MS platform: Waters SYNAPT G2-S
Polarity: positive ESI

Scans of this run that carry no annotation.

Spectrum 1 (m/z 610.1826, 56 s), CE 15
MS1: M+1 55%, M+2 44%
strong (>30%): 266.9990 281.0518 355.0690
medium (5-30%): 147.0662 150.8123 221.0799 221.0852 222.0849 268.0013 356.0681 357.0648 400.9827 494.9113 585.3868

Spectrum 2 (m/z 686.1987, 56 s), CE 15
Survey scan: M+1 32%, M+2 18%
strong (>30%): 101.8865 147.0658 207.0335 221.0871 267.0003 341.0182 342.0164 343.0150 431.0849
medium (5-30%): 281.0507 343.0075 356.0693 357.0642 430.0858

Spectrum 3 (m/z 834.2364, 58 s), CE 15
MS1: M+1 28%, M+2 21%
strong (>30%): 221.0848 266.9986 281.0504 355.0698 356.0682 357.0668 834.2425
medium (5-30%): 147.0662 222.0847 282.0518 283.0508 341.0177 358.0672 416.0336

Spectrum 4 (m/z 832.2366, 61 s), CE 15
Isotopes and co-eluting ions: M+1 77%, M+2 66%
strong (>30%): 221.0842 281.0508 355.0692
medium (5-30%): 147.0667 207.0316 266.9970 282.0475 341.0188 356.0629 356.0701 357.0652 400.9861 429.0891 832.2282

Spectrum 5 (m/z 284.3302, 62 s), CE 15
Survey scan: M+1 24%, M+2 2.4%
strong (>30%): 284.3316
medium (5-30%): 184.1683 266.9974
weak (<5%): 106.0663 119.0886 139.1272 159.0948 162.0913 198.9499 222.9489 224.9359 242.8107 250.9911 268.3024

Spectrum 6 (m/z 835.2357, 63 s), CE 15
strong (>30%): 147.0655 157.8849 221.0857 281.0496 282.0520 355.0691 356.0725 357.0630
medium (5-30%): 221.0809 267.0010 268.9983 283.0550 341.0105 343.0153

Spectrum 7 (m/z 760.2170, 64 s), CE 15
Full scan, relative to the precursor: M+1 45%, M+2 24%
strong (>30%): 147.0672 281.0449 281.0507 282.0533 283.0480 341.0171 342.0165
medium (5-30%): 208.0343 221.0843 357.0677 416.0364 504.1060 506.7134 760.2106

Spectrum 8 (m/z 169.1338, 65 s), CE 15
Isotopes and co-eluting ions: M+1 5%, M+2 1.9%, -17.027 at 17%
strong (>30%): 136.0764 142.0842 153.1445 154.0600 157.9173 169.1306

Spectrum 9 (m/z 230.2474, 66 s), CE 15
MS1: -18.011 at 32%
strong (>30%): 106.0491 115.0886 123.0595 132.0856 140.0594 161.0836 170.1750 171.1065 172.0740 176.0640 186.9824 192.1741 215.1232 230.2458

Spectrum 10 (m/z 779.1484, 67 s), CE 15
strong (>30%): 193.0007 261.7994 274.1777 514.7526 779.1589
medium (5-30%): 172.1313 176.8756 203.1141 226.9447 343.0812 495.9298 523.4668 580.6526 641.9581

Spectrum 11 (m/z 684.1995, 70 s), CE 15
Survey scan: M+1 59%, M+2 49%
strong (>30%): 147.0650 207.0319 221.0840 341.0171 342.0175 355.0685 429.0885
medium (5-30%): 222.0858 266.9992 281.0497 343.0143 357.0641 430.0881 431.0847

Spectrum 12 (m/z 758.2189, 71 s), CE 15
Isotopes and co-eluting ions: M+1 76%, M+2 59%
strong (>30%): 281.0504 341.0182
medium (5-30%): 147.0666 207.0335 221.0833 282.0509 326.9634 342.0144 355.0703 415.0362 429.0865 503.1090 504.1032 758.2173

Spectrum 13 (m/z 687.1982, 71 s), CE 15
strong (>30%): 685.4326
medium (5-30%): 147.0669 207.0373 221.0828 222.0855 223.0848 341.0157 342.0169 343.0080 343.0156 344.0125 357.0669 430.0903 431.0848

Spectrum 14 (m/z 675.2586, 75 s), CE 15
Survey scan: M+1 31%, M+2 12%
strong (>30%): 210.0868 675.2576
medium (5-30%): 127.0506 165.0477 211.0896 304.1638 513.2446 514.2499
weak (<5%): 170.0545 182.0571 371.1081 513.2292 517.3569 581.2468

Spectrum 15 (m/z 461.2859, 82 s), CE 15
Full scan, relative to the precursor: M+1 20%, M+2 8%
strong (>30%): 461.2862

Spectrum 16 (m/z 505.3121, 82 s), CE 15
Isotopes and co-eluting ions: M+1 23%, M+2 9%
strong (>30%): 505.3122

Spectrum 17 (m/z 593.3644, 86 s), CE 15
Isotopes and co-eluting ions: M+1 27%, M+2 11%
strong (>30%): 593.3646

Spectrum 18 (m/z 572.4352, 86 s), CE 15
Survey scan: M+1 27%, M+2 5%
strong (>30%): 133.0873 177.1123 555.4081 555.4179 572.4324
medium (5-30%): 117.0910 134.0914 309.1884 415.2462 415.2564 467.3525 556.3981 556.4113 556.4231

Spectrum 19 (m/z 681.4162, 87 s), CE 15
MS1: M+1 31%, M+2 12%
strong (>30%): 681.4159
weak (<5%): 341.0163

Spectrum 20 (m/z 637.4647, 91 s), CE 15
strong (>30%): 337.0241 393.0828 581.2433
medium (5-30%): 133.0871 141.0673 257.9957 283.2616 467.9862 469.1165 525.1726 525.1838 526.1794 582.2443 637.4673

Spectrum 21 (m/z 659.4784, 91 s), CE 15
strong (>30%): 133.0863 495.2570 643.4615
medium (5-30%): 177.1078 327.0784 383.1357 439.2053 495.2729 551.3228 607.3840 607.3944 644.4615 650.9617 659.4777

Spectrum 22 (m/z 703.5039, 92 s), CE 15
strong (>30%): 133.0865 177.1125 703.4957
medium (5-30%): 102.0685 117.0934 131.0700 146.0959 177.1077 221.1418 598.3039 687.4874 694.9860 695.4822 698.9573

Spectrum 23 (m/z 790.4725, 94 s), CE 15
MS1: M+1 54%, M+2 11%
strong (>30%): 790.4730
weak (<5%): 133.0867 177.1115 623.4996 754.4312 754.4470 754.9498 755.4455 783.0440 783.5463

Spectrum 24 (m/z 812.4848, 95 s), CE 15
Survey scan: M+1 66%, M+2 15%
strong (>30%): 812.4861
weak (<5%): 133.0862 776.4556 776.9519 776.9688 777.4569 805.0575 805.5530

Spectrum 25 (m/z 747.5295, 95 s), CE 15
strong (>30%): 381.1541 405.1538 405.1626 406.1608 408.1678 710.9177 711.4041 712.8528 719.5339 732.5101 739.5090 747.5282
medium (5-30%): 133.0885 669.5435

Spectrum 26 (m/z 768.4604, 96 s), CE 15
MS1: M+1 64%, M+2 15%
strong (>30%): 768.4641
medium (5-30%): 195.0028
weak (<5%): 133.0861 405.1577 575.5005 577.5134 597.4813 598.4938 599.4940 732.4263 733.4176 734.4225 759.8513 761.5277

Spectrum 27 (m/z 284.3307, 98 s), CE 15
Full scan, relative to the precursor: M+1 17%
strong (>30%): 284.3308
medium (5-30%): 240.2316
weak (<5%): 241.2356

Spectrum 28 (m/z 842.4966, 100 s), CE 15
strong (>30%): 785.4488 786.4521
medium (5-30%): 661.4567 783.4355 842.5059
weak (<5%): 184.0733 623.5034 662.4602 784.4373 787.4586

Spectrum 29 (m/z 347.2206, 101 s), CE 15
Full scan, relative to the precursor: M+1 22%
strong (>30%): 105.0718 117.0713 119.0869 129.0727 143.0851 145.0674 145.0999 157.1004 163.1134 179.1435 218.1092 267.1586 267.1649 347.2239

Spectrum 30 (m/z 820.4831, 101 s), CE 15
strong (>30%): 184.0734
medium (5-30%): 124.9999 185.0766 761.4482 762.4521
weak (<5%): 637.4559 763.4414 763.4562

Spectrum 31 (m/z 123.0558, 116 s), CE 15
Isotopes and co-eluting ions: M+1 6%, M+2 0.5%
strong (>30%): 123.0553
weak (<5%): 109.0773

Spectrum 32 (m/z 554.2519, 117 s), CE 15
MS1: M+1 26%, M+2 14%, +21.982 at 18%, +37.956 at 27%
strong (>30%): 536.2385 554.2477
medium (5-30%): 104.1078 499.2220 518.2166 518.2310 519.2313 537.2407
weak (<5%): 410.2355 429.2312 500.2203 501.2201 537.2541 538.2385

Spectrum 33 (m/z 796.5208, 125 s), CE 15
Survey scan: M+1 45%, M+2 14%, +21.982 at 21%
strong (>30%): 737.4479 796.5212
medium (5-30%): 184.0735 575.4968 738.4518 739.4492 739.4633
weak (<5%): 162.9575 576.2258 613.4543 613.4661 614.4618 738.4340 740.4608

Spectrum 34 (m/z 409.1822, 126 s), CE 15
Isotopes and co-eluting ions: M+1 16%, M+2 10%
strong (>30%): 409.1821
weak (<5%): 117.0662 124.8677 147.1715 175.0618 175.1464 191.1734 197.1256 218.1182 221.0945 248.1002 347.1825 357.2461 395.2825

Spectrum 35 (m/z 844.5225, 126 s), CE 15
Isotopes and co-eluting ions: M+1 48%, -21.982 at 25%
strong (>30%): 785.4481 844.5211
medium (5-30%): 661.4598 786.4399 786.4563 787.4362 787.4564
weak (<5%): 592.2134 623.5034 662.4565 787.4706 788.4530 788.4735 792.4048

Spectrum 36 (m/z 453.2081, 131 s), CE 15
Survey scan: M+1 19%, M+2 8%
strong (>30%): 453.2084
medium (5-30%): 313.2719
weak (<5%): 112.0772 129.0707 278.1667 310.8271 314.2794 351.2427 398.3109

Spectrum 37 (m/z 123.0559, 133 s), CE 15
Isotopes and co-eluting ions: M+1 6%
strong (>30%): 123.0528 123.0565
weak (<5%): 100.8825 101.0511 105.0053 105.9006 106.0281 106.9846 109.0756 115.0111 117.8761 119.0785 119.8487 121.0286

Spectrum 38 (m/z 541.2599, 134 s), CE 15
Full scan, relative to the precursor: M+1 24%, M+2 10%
strong (>30%): 541.2607
medium (5-30%): 104.1088 184.0730
weak (<5%): 125.0021 166.0640 185.0742 483.2384 483.2529 484.2516 485.2585 486.2570 526.3226 526.3355

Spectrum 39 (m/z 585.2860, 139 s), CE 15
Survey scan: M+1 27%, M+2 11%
strong (>30%): 585.2856
weak (<5%): 102.0917 122.0606 165.0881 202.1111 289.8528 299.1402 334.2760 385.2744 433.2686 447.2875 497.5112 525.1815 546.7796

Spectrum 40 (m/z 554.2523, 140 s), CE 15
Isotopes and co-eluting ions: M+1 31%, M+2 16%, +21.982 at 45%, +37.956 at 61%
strong (>30%): 500.2199 518.2322 536.2390 554.2510
medium (5-30%): 163.9792 411.2264 429.2303 429.2400 430.2429 518.2206 519.2298 520.2339 537.2435 538.2415

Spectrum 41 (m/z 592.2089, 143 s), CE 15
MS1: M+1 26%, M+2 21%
strong (>30%): 592.2087
weak (<5%): 211.4130

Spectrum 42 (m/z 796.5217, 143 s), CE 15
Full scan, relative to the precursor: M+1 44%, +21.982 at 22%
strong (>30%): 737.4450 738.4476 796.5187
medium (5-30%): 162.9566 184.0732 576.2377 592.1976 592.2089 737.4627 739.4622 740.4692
weak (<5%): 184.0791 592.2202 613.4645

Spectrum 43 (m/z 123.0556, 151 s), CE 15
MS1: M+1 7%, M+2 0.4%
strong (>30%): 123.0562
weak (<5%): 105.0420 106.0299

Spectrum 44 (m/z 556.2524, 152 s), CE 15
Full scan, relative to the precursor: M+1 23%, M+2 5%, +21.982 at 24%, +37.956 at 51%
strong (>30%): 430.2432 502.2220 519.2342 520.2298 537.2421 538.2410 556.2535
medium (5-30%): 412.2334 413.2276 431.2359 501.2161 501.2267 538.2547 539.2456

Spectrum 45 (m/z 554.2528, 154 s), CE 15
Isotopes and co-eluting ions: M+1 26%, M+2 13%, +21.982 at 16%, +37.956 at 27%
strong (>30%): 411.2281 429.2390 500.2196 518.2316 536.2418 554.2506
medium (5-30%): 163.9782 412.2300 430.2431 501.2237 519.2334 520.2330 537.2435 538.2404

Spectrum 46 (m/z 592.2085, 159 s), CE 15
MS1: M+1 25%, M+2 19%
strong (>30%): 592.2087

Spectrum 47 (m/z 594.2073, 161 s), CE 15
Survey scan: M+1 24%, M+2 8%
strong (>30%): 594.2080
weak (<5%): 104.1082 184.0749 185.0947 185.1004 413.2631 484.2467 520.2622 541.2779 568.9210

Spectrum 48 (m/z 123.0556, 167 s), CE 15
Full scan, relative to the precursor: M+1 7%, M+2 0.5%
strong (>30%): 123.0569
medium (5-30%): 107.0590 109.0792
weak (<5%): 106.0288

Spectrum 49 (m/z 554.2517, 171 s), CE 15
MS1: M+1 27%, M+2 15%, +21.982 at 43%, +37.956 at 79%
strong (>30%): 411.2268 429.2383 500.2186 518.2288 536.2355 537.2417 554.2535
medium (5-30%): 430.2463 501.2199 502.2215 519.2299 520.2338 536.2516 538.2397

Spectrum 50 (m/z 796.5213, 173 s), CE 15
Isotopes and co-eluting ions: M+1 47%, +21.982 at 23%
strong (>30%): 737.4461 796.5220
medium (5-30%): 592.2062 738.4557 739.4530 739.4717
weak (<5%): 125.0016 184.0710 184.0780 575.5002 594.2090 613.4541 614.4631 740.4576

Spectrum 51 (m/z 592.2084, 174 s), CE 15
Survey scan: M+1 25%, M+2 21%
strong (>30%): 592.2089
weak (<5%): 518.2241 554.2443

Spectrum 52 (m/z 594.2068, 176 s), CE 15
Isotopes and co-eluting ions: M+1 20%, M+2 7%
strong (>30%): 594.2070
medium (5-30%): 554.2447 555.2450
weak (<5%): 148.0043 484.2365 500.2135 501.2139 502.2426 503.2655 518.2255 519.2245 536.2365 538.2752 556.2321

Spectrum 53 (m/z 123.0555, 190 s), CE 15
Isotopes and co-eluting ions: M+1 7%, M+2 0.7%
strong (>30%): 123.0525 123.0569
medium (5-30%): 107.0575 109.0754 109.0794

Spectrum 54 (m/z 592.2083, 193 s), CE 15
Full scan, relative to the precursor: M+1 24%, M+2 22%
strong (>30%): 592.2090
weak (<5%): 104.1081 162.9492 532.2455 533.2591 534.2905 554.2427

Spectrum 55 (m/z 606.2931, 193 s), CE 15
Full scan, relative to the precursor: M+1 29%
strong (>30%): 104.1077 355.0721 547.2200 606.2939
medium (5-30%): 105.1111 221.0818 266.9977 267.0043 281.0504 326.9650 355.0605 400.9799 548.2239 549.2263

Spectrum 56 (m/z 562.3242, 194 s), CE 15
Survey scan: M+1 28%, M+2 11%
strong (>30%): 104.1076 503.2510 562.3222
medium (5-30%): 105.1105 152.0905 502.2417 503.2372 504.2535 505.2277 507.2433
weak (<5%): 110.0712 162.9535 505.2420 505.2540

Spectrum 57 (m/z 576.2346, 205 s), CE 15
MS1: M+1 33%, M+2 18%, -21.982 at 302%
strong (>30%): 576.2346
weak (<5%): 104.1060 184.0748 282.0482 459.2388 459.2461 460.2447 518.3116 518.3222

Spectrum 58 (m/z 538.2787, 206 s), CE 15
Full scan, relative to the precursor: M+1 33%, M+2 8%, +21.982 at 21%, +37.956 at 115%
strong (>30%): 104.1080 148.0040 184.0739 395.2530 413.2639 483.2471 484.2489 502.2582 520.2628
medium (5-30%): 125.0004 485.2516 503.2636 520.2739 538.2805

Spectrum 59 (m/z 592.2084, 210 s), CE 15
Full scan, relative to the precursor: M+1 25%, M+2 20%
strong (>30%): 592.2083
weak (<5%): 104.1068 162.9478 459.2411 518.3208 534.2940 554.2348 554.2496

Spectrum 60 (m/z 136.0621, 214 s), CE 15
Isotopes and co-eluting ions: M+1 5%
strong (>30%): 119.0367 136.0620
medium (5-30%): 111.9219
weak (<5%): 109.0522 109.0568 110.0358 110.0589 120.0370 121.0434 122.0868

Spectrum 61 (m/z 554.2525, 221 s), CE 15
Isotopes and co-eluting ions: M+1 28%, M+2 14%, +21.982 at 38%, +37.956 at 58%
strong (>30%): 429.2385 500.2188 518.2305 536.2422 554.2527
medium (5-30%): 104.1077 411.2234 411.2313 430.2430 499.2173 500.2296 501.2250 519.2332 537.2429

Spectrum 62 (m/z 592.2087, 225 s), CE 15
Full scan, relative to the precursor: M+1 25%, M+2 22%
strong (>30%): 592.2096
weak (<5%): 104.1075 518.3133 532.2470 536.2375 536.2521 554.2451

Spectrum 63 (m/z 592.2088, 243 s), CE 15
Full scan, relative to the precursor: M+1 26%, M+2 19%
strong (>30%): 592.2085
weak (<5%): 532.2418 532.2537 533.2545

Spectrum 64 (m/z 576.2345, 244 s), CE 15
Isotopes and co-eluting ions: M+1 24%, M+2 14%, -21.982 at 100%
strong (>30%): 576.2348
weak (<5%): 104.1088

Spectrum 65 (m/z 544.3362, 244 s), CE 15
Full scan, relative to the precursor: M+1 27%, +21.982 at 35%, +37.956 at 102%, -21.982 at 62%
strong (>30%): 104.1074 184.0733 485.2620 487.2771
medium (5-30%): 125.0004 146.9821 339.2884 341.3034 484.2509 486.2655 488.2818 526.3262 544.3363
weak (<5%): 486.2548

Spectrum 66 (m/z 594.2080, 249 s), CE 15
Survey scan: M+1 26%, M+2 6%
strong (>30%): 594.2075
weak (<5%): 104.1073 313.2754 592.2054

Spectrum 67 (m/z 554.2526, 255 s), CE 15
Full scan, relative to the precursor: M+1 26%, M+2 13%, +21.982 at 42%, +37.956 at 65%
strong (>30%): 411.2296 429.2390 500.2188 518.2306 536.2401 554.2500
medium (5-30%): 163.9786 412.2330 430.2431 499.2223 501.2278 519.2335 537.2489 538.2417

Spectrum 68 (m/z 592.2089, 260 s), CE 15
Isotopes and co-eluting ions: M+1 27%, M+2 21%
strong (>30%): 592.2086

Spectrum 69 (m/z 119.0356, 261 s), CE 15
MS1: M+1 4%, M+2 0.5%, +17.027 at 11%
strong (>30%): 118.1237 119.0352
medium (5-30%): 119.0414

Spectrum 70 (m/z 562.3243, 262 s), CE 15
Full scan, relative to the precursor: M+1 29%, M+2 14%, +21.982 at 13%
strong (>30%): 104.1074 503.2488 507.2450 562.3231
medium (5-30%): 110.0721 122.0722 123.0801 263.0924 341.3090 504.2457 504.2621 505.2330 506.2319 545.2149

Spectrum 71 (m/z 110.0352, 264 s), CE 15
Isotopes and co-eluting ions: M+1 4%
strong (>30%): 110.0111 110.0358 110.2825

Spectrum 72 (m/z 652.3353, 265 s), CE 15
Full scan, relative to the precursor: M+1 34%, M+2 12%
strong (>30%): 137.0465 337.2518 462.2649
medium (5-30%): 126.0230 199.1474 209.1326 227.1444 227.1773 319.2395 319.2480 338.2563 463.2667 464.2684 480.2767

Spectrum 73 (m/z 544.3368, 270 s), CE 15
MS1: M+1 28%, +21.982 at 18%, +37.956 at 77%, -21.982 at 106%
strong (>30%): 104.1073 184.0738
medium (5-30%): 125.0014 485.2531 485.2628 485.2715 486.2682 487.2777 488.2788 544.3300 544.3415
weak (<5%): 124.9974 146.9821 166.0622

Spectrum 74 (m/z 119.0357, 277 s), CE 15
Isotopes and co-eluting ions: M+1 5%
strong (>30%): 119.0384
medium (5-30%): 103.0956

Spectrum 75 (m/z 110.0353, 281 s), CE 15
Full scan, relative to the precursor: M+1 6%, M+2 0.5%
strong (>30%): 110.0358

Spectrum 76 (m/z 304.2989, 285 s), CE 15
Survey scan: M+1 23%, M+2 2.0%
strong (>30%): 212.2365 212.2426 213.2407 304.2978
medium (5-30%): 123.0282 259.1743 262.1820 272.1677 290.1745 290.3048
weak (<5%): 147.1011 170.1242 262.1733 288.1719

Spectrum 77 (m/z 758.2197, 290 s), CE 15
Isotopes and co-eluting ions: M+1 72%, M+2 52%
strong (>30%): 184.0735 281.0506 341.0145
medium (5-30%): 147.0664 207.0323 221.0847 266.9975 282.0509 326.9667 341.0228 342.0200 355.0698 415.0386 429.0889

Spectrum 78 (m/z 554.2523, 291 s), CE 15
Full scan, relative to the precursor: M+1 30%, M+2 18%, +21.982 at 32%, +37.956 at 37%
strong (>30%): 500.2206 518.2310 536.2428 554.2490
medium (5-30%): 411.2274 411.2348 429.2340 429.2451 500.2032 501.2205 518.2160 520.2305 522.7245 537.2328

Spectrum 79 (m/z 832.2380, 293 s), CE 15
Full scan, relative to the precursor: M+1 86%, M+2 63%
strong (>30%): 221.0839 266.9983 281.0506 355.0694 356.0688
medium (5-30%): 147.0653 207.0328 222.0870 282.0539 341.0150 357.0716 415.0340 429.0861 832.2344

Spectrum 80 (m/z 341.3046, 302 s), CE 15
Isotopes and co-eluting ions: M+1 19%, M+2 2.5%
strong (>30%): 240.2321 341.3055
medium (5-30%): 105.0701 109.1024 149.1355 241.2340 326.9632 327.9655
weak (<5%): 145.1012 173.0986 181.0977 296.2980 324.9843 326.9795

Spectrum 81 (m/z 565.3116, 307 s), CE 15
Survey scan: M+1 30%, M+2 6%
strong (>30%): 184.0735 341.3037
medium (5-30%): 104.1077 125.0004 155.0106 342.3083
weak (<5%): 166.0637 225.0145 281.0450 343.3082 550.3232 550.3333 565.3152

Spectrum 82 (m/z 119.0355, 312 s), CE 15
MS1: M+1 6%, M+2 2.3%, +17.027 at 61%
strong (>30%): 119.0364
medium (5-30%): 101.1367 103.0528 113.3398 116.2704

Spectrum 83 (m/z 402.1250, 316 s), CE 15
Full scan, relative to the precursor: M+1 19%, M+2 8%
strong (>30%): 283.2649 284.2696
medium (5-30%): 126.0207 134.0975 189.0531 227.0693 243.1704 247.1017 248.1301 283.2544 284.2636 356.2273 377.1785 387.9400

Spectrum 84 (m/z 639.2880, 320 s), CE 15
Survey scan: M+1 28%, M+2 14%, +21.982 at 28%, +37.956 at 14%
strong (>30%): 639.2857
medium (5-30%): 136.9304 184.0745 283.0155 283.0218 283.2647 339.2899 341.3051 463.2188
weak (<5%): 186.1312 192.9599 255.2310 265.0095 540.3083

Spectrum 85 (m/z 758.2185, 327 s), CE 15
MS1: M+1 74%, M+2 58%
strong (>30%): 281.0508 341.0166
medium (5-30%): 147.0657 184.0728 207.0333 221.0832 282.0505 283.0478 326.9644 342.0199 355.0695 415.0362 429.0890 503.1073

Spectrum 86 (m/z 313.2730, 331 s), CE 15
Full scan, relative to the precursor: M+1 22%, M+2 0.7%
strong (>30%): 109.1024 155.0871 171.1184 185.0988 197.1058 199.0864 209.1036 212.0935 239.1070 250.9839 254.1292 259.2127 270.1287 313.2764

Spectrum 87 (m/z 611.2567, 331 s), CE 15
strong (>30%): 147.0674 221.0830 266.9986 267.9996 281.0522 355.0698 611.2616
medium (5-30%): 184.0752 222.0827 268.9935 355.0606 357.0757 400.9778 598.2034

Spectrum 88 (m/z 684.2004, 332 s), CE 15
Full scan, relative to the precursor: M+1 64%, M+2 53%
strong (>30%): 147.0655 207.0332 221.0844 266.9993 281.0500 341.0170 342.0172 355.0695 429.0899
medium (5-30%): 149.0453 324.9852 343.0153 400.9865 430.0853

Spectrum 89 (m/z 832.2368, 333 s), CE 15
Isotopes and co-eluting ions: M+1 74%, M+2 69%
strong (>30%): 221.0859 281.0507 355.0686
medium (5-30%): 147.0656 207.0324 221.0805 266.9986 282.0504 283.0476 341.0166 356.0691 357.0686 400.9828 832.2368

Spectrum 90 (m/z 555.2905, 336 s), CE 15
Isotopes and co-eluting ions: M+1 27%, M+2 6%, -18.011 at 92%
strong (>30%): 155.0109 313.2737
medium (5-30%): 314.2784 393.2379 401.2927
weak (<5%): 109.1032 239.2320 317.0707 393.2469 537.5217

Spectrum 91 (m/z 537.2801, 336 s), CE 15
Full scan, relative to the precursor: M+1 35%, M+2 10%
strong (>30%): 313.2738
medium (5-30%): 109.0276 155.0064 155.0106 281.0512 282.0507 314.2771 328.9747 401.2694 413.2588 413.2680 502.2557
weak (<5%): 225.0104 283.0564
